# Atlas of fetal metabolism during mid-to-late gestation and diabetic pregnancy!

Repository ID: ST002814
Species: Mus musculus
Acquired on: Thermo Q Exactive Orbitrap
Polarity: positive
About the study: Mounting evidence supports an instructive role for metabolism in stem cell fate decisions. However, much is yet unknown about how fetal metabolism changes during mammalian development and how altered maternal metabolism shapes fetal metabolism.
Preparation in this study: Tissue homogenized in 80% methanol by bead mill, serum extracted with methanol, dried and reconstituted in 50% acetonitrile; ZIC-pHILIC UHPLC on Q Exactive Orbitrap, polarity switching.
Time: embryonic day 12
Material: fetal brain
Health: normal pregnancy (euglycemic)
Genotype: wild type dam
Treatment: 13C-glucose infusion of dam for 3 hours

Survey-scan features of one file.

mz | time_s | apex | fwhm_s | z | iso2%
170.1284 | 876 | 3.9e3 | 60 | - | -
274.9303 | 879 | 6.7e3 | 130 | - | -
118.0734 | 879 | 6.0e3 | 24 | - | -
239.1481 | 879 | 3.9e3 | 57 | - | -
212.1746 | 886 | 6.1e4 | 21 | - | -
212.0538 | 886 | 2.2e4 | 78 | - | -
434.8904 | 886 | 2.1e4 | 28 | - | -
417.8637 | 886 | 9.8e3 | 21 | - | -
497.8857 | 890 | 8.2e3 | 21 | - | -
143.0481 | 890 | 7.4e3 | 292 | - | -
118.0522 | 893 | 7.9e3 | 147 | - | -
226.1069 | 893 | 6.4e3 | 255 | - | -
279.0923 | 893 | 4.8e3 | 46 | - | -
182.1171 | 893 | 4.5e3 | 35 | - | -
290.9044 | 893 | 4.5e3 | 88 | - | -
128.0816 | 893 | 4.5e3 | 39 | - | -
262.1231 | 893 | 4.3e3 | 60 | - | -
124.0435 | 893 | 4.1e3 | 32 | - | -
212.0117 | 897 | 5.7e4 | 130 | - | -
171.0529 | 897 | 5.0e3 | 56 | - | -
118.0905 | 897 | 4.9e3 | 14 | - | -
541.0409 | 897 | 4.7e3 | 129 | - | -
104.0743 | 897 | 4.4e3 | 14 | - | -
314.1780 | 897 | 4.2e3 | 32 | - | -
135.0802 | 897 | 4.1e3 | 25 | - | -
230.1741 | 901 | 4.9e3 | 46 | - | -
156.9902 | 901 | 4.8e3 | 32 | - | -
199.0140 | 908 | 4.2e3 | 28 | - | -
177.0855 | 911 | 3.7e3 | 28 | - | -
141.0505 | 914 | 4.3e4 | 338 | - | -
153.0502 | 914 | 4.9e3 | 137 | - | -
356.0045 | 914 | 4.0e3 | 45 | - | -
427.9304 | 914 | 3.7e3 | 35 | - | -
209.0683 | 918 | 3.7e4 | 245 | - | -
277.0938 | 918 | 1.0e4 | 241 | - | -
400.8842 | 918 | 7.5e3 | 206 | - | -
274.1750 | 918 | 6.0e3 | 165 | - | -
155.9897 | 918 | 4.7e3 | 49 | - | -
104.0744 | 918 | 4.4e3 | 81 | - | -
286.2002 | 918 | 3.9e3 | 17 | - | -
193.0943 | 921 | 6.5e4 | 262 | - | -
212.0502 | 921 | 1.7e4 | 74 | - | -
432.8854 | 921 | 9.8e3 | 263 | - | -
115.0754 | 921 | 5.5e3 | 279 | - | -
169.0466 | 921 | 5.5e3 | 203 | - | -
342.1687 | 921 | 5.3e3 | 35 | - | -
268.1895 | 921 | 4.8e3 | 24 | - | -
200.2005 | 921 | 4.8e3 | 210 | - | -
376.9359 | 921 | 4.3e3 | 31 | - | -
212.1301 | 925 | 4.4e4 | 25 | - | -
118.0905 | 925 | 4.3e3 | 39 | - | -
220.1770 | 925 | 4.1e3 | 81 | - | -
212.0150 | 929 | 5.0e4 | 95 | - | -
120.1018 | 929 | 9.5e3 | 189 | - | -
104.0591 | 929 | 7.7e3 | 157 | - | -
118.0723 | 929 | 7.1e3 | 205 | - | -
232.1172 | 929 | 5.4e3 | 126 | - | -
262.1231 | 929 | 5.1e3 | 60 | - | -
153.1269 | 929 | 5.1e3 | 164 | - | -
83.0608 | 929 | 4.5e3 | 42 | - | -
218.9354 | 929 | 4.2e3 | 28 | - | -
340.0401 | 929 | 4.0e3 | 21 | - | -
353.2055 | 929 | 3.9e3 | 25 | - | -
352.9198 | 929 | 3.8e3 | 32 | - | -
227.1381 | 929 | 3.7e3 | 28 | - | -
212.0616 | 932 | 6.5e4 | 63 | - | -
252.0481 | 932 | 6.0e3 | 244 | - | -
145.1080 | 932 | 5.3e3 | 28 | - | -
312.9989 | 932 | 4.9e3 | 39 | - | -
268.1029 | 932 | 4.6e3 | 77 | - | -
545.9969 | 936 | 8.9e3 | 178 | - | -
171.1719 | 936 | 6.5e3 | 209 | - | -
190.1433 | 936 | 5.1e3 | 216 | - | -
288.2521 | 936 | 4.2e3 | 56 | - | -
212.0588 | 939 | 5.1e4 | 46 | 1 | -
212.0649 | 939 | 2.0e4 | 39 | - | -
203.0521 | 939 | 4.9e3 | 143 | - | -
212.1379 | 943 | 1.4e4 | 63 | - | -
340.0275 | 943 | 5.3e3 | 202 | - | -
212.1760 | 947 | 5.9e4 | 98 | - | -
331.9430 | 947 | 6.5e3 | 179 | - | -
177.1481 | 947 | 5.0e3 | 135 | - | -
445.0534 | 947 | 4.4e3 | 59 | - | -
153.0905 | 947 | 4.3e3 | 63 | - | -
206.1385 | 947 | 4.1e3 | 53 | - | -
211.1688 | 947 | 3.9e3 | 28 | - | -
370.9805 | 950 | 1.7e4 | 247 | - | -
240.0472 | 950 | 9.0e3 | 245 | - | -
257.9665 | 950 | 8.2e3 | 221 | - | -
347.9800 | 950 | 5.7e3 | 161 | - | -
170.1283 | 950 | 4.6e3 | 32 | - | -
172.1691 | 950 | 4.3e3 | 59 | - | -
245.1488 | 950 | 3.9e3 | 39 | - | -
212.0807 | 953 | 2.1e4 | 156 | - | -
171.0880 | 953 | 6.6e3 | 185 | - | -
216.1589 | 953 | 4.7e3 | 178 | - | -
174.1485 | 953 | 4.3e3 | 28 | - | -
268.1896 | 953 | 3.8e3 | 49 | - | -
257.0987 | 953 | 3.8e3 | 21 | - | -
212.1172 | 957 | 1.1e4 | 108 | - | -
